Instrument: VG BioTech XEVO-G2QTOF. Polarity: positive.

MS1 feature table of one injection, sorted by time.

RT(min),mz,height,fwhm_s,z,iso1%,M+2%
5.24,648.186,4.8e2,1,-,-,-
5.24,473.159,4.7e2,2,-,-,-
5.24,439.284,4.6e2,1,-,-,-
5.24,723.346,5.2e2,1,-,-,-
5.24,589.144,4.3e2,1,-,-,-
5.24,1019.367,9.0e2,1,-,-,-
5.24,597.187,8.2e2,1,-,-,-
5.24,527.188,5.3e2,1,-,-,-
5.25,525.187,4.5e2,1,-,-,-
5.25,627.161,4.4e2,1,-,-,-
5.25,663.109,6.5e2,1,1,23,-
5.25,554.227,3.9e2,1,-,-,-
5.25,494.195,3.8e2,1,-,-,-
5.26,636.319,8.0e2,1,1,44,-
5.26,594.165,5.1e2,1,-,-,-
5.26,761.246,4.9e2,1,-,-,-
5.26,627.177,7.2e2,2,1,40,-
5.26,642.200,5.1e2,1,-,-,-
5.26,1139.390,4.1e2,1,-,-,-
5.26,761.264,5.3e2,2,-,-,-
5.26,747.137,3.8e2,1,-,-,-
5.27,690.229,8.8e2,1,-,-,-
5.27,642.179,6.5e2,1,-,-,-
5.27,1118.337,6.1e2,1,-,-,-
5.27,492.180,4.0e2,1,-,-,-
5.27,547.215,3.7e2,1,-,-,-
5.27,597.215,1.0e3,0,-,-,-
5.27,598.205,7.3e2,3,-,-,-
5.27,627.185,4.7e2,1,-,-,-
5.27,163.039,4.1e2,1,-,-,-
5.27,513.205,4.3e2,1,-,-,-
5.27,636.338,4.5e2,1,-,-,-
5.28,636.318,8.9e2,1,-,-,-
5.28,530.214,6.5e2,3,-,-,-
5.28,1140.385,4.6e2,1,-,-,-
5.28,527.194,4.5e2,1,-,-,-
5.28,1219.327,4.4e2,1,-,-,-
5.29,636.327,7.1e2,1,-,-,-
5.29,1219.315,4.1e2,1,-,-,-
5.29,1140.405,5.2e2,1,-,-,-
5.29,475.177,8.2e2,3,-,-,-
5.29,1121.363,3.7e2,2,-,-,-
5.29,749.134,3.5e2,2,-,-,-
5.30,466.195,9.5e2,2,-,-,-
5.30,573.147,7.7e2,3,-,-,-
5.30,1039.399,6.2e2,1,-,-,-
5.30,467.202,4.8e2,2,-,-,-
5.30,513.206,8.9e2,1,-,-,-
5.30,1218.359,7.0e2,1,-,-,-
5.30,449.196,5.9e2,3,-,-,-
5.30,636.312,3.6e2,0,1,37,-
5.31,632.181,6.0e2,2,-,-,-
5.31,747.142,5.5e2,1,-,-,-
5.31,163.038,5.1e2,2,-,-,-
5.31,467.180,6.4e2,1,-,-,-
5.31,1140.347,4.7e2,0,-,-,-
5.31,1039.377,4.0e2,2,-,-,-
5.32,467.167,4.4e2,2,-,-,-
5.32,533.255,3.5e2,1,-,-,-
5.32,495.192,8.1e2,5,-,-,-
5.32,573.143,7.8e2,2,-,-,-
5.32,209.153,4.4e2,1,-,-,-
5.32,1039.410,4.0e2,1,-,-,-
5.32,1120.378,4.3e2,1,-,-,-
5.32,513.208,9.0e2,1,-,-,-
5.32,583.225,5.2e2,3,-,-,-
5.32,1120.357,8.6e2,2,-,-,-
5.32,565.210,4.8e2,2,-,-,-
5.32,467.189,4.5e2,1,-,-,-
5.32,749.133,3.6e2,1,-,-,-
5.33,565.215,4.3e2,1,-,-,-
5.33,1119.387,3.8e2,1,-,-,-
5.33,1139.382,8.5e2,1,-,-,-
5.33,553.244,4.7e2,1,-,-,-
5.33,163.039,4.1e2,3,-,-,-
5.34,672.200,4.5e2,1,-,-,-
5.34,1120.340,4.5e2,2,-,-,-
5.34,1021.394,5.2e2,1,-,-,-
5.34,509.194,9.1e2,1,-,-,-
5.34,466.191,5.3e2,1,-,-,-
5.34,363.107,9.2e2,3,-,-,-
5.34,747.140,4.4e2,1,-,-,-
5.34,565.200,4.3e2,1,-,-,-
5.34,632.177,3.6e2,1,-,-,-
5.34,719.337,4.3e2,2,-,-,-
5.35,621.184,8.6e2,2,-,-,-
5.35,651.187,5.2e2,3,-,-,-
5.35,672.219,4.5e2,1,-,-,-
5.35,738.348,9.5e2,3,1,19,-
5.35,111.021,4.1e2,1,-,-,-
5.35,465.208,6.6e2,2,-,-,-
5.35,523.216,4.0e2,2,-,-,-
5.36,628.262,8.1e2,3,1,25,-
5.36,607.157,3.8e2,2,-,-,-
5.36,495.195,3.6e2,1,-,-,-
5.36,465.234,4.6e2,1,-,-,-
5.36,672.218,3.8e2,0,-,-,-
5.36,557.215,3.6e2,1,-,-,-
5.36,163.039,4.9e2,1,-,-,-
5.36,628.245,4.6e2,2,-,-,-
5.36,583.232,3.9e2,1,-,-,-
5.36,484.210,6.1e2,1,-,-,-
5.36,655.187,5.2e2,3,1,32,-
5.37,453.262,7.5e2,1,-,-,-
5.37,651.201,5.3e2,3,-,-,-
5.37,621.175,5.2e2,2,-,-,-
5.37,738.327,3.8e2,1,-,-,-
5.37,465.229,4.8e2,1,-,-,-
5.38,651.194,4.4e2,1,-,-,-
5.38,646.273,6.6e2,3,-,-,-
5.38,554.249,4.9e2,3,-,-,-
5.38,583.210,4.2e2,1,-,-,-
5.38,185.154,4.7e2,2,-,-,-
5.39,579.192,5.1e2,1,-,-,-
5.39,155.106,3.8e2,3,-,-,-
5.39,169.086,8.1e2,4,-,-,-
5.39,621.182,3.8e2,1,-,-,-
5.39,613.204,3.7e2,1,-,-,-
5.39,557.219,3.8e2,1,-,-,-
5.40,648.418,7.2e2,1,1,20,-
5.40,494.186,4.4e2,1,-,-,-
5.40,158.962,9.5e2,6,-,-,-
5.40,493.194,6.6e2,1,-,-,-
5.40,649.418,3.9e2,1,1,33,-
5.41,158.005,4.5e2,1,-,-,-
5.41,579.194,7.3e2,2,1,32,-
5.41,287.060,3.6e2,1,-,-,-
5.41,111.020,8.6e2,5,-,-,-
5.41,112.017,4.7e2,1,-,-,-
5.41,567.207,5.3e2,1,-,-,-
5.42,648.411,8.1e2,1,-,-,-
5.42,158.000,6.3e2,1,-,-,-
5.42,453.261,3.8e2,1,-,-,-
5.42,130.967,3.7e2,1,-,-,-
5.42,567.227,5.4e2,1,-,-,-
5.42,110.021,3.6e2,3,-,-,-
5.42,513.227,1.0e3,0,-,-,-
5.42,466.262,3.8e2,1,-,-,-
5.43,579.181,5.0e2,1,-,-,-
5.43,625.148,1.0e3,1,-,-,-
5.43,466.269,4.6e2,1,-,-,-
5.43,579.204,4.5e2,1,-,-,-
5.44,591.166,7.3e2,1,-,-,-
5.44,495.215,4.6e2,2,-,-,-
5.44,656.221,4.1e2,1,-,-,-
5.44,495.207,5.9e2,2,-,-,-
5.44,487.198,4.8e2,2,-,-,-
5.44,641.193,4.0e2,2,-,-,-
5.44,512.239,3.8e2,1,-,-,-
5.45,607.143,4.0e2,1,-,-,-
5.45,641.206,6.6e2,1,-,-,-
5.45,568.214,5.6e2,1,-,-,-
5.45,511.201,4.8e2,1,-,-,-
5.45,503.219,4.3e2,1,-,-,-
5.46,466.263,8.4e2,0,-,-,-
5.46,510.181,7.6e2,1,-,-,-
5.46,763.132,4.2e2,1,1,37,-
5.46,514.219,3.8e2,1,-,-,-
5.46,634.316,3.7e2,1,-,-,-
5.46,163.039,3.7e2,2,-,-,-
5.46,568.207,4.9e2,1,-,-,-
5.46,638.209,4.3e2,1,-,-,-
5.47,547.215,7.8e2,2,-,-,-
5.47,1153.305,3.7e2,1,-,-,-
5.47,583.222,7.1e2,3,-,-,-
5.47,1053.390,6.5e2,1,1,48,-
5.47,1170.381,6.3e2,1,-,-,-
5.47,295.103,4.3e2,1,-,-,-
5.48,1251.294,8.2e2,3,-,-,-
5.48,1290.365,3.6e2,1,-,-,-
5.48,513.238,4.3e2,1,-,-,-
5.48,763.121,4.2e2,3,-,-,-
5.48,607.142,7.6e2,1,-,-,-
5.48,1154.368,6.1e2,2,-,-,-
5.48,1133.343,6.1e2,2,1,39,26
5.49,1054.378,8.2e2,1,-,-,-
5.49,513.214,5.2e2,1,-,-,-
5.49,1252.342,4.0e2,1,-,-,-
5.49,587.231,3.6e2,1,-,-,-
5.49,628.172,6.0e2,2,-,-,-
5.49,500.201,3.5e2,2,-,-,-
5.49,1252.312,5.8e2,2,1,31,-
5.49,1071.363,5.5e2,1,1,38,-
5.49,1133.326,5.2e2,4,-,-,-
5.49,1291.351,3.5e2,1,-,-,-
5.50,511.191,8.0e2,4,-,-,-
5.50,763.141,6.2e2,1,-,-,-
5.50,1054.392,1.0e3,1,-,-,-
5.50,761.141,4.3e2,0,-,-,-
5.50,133.101,4.0e2,1,-,-,-
5.50,639.199,4.3e2,1,-,-,-
5.50,593.179,4.0e2,1,-,-,-
5.51,1290.347,4.6e2,1,-,-,-
5.51,1054.361,9.2e2,2,-,-,-
5.51,1053.348,6.9e2,1,-,-,-
5.51,628.163,5.5e2,1,-,-,-
5.51,209.155,3.6e2,1,-,-,-
5.51,1154.345,8.3e2,3,-,-,-
5.51,547.223,5.0e2,1,-,-,-
5.51,1071.388,9.2e2,4,-,-,-
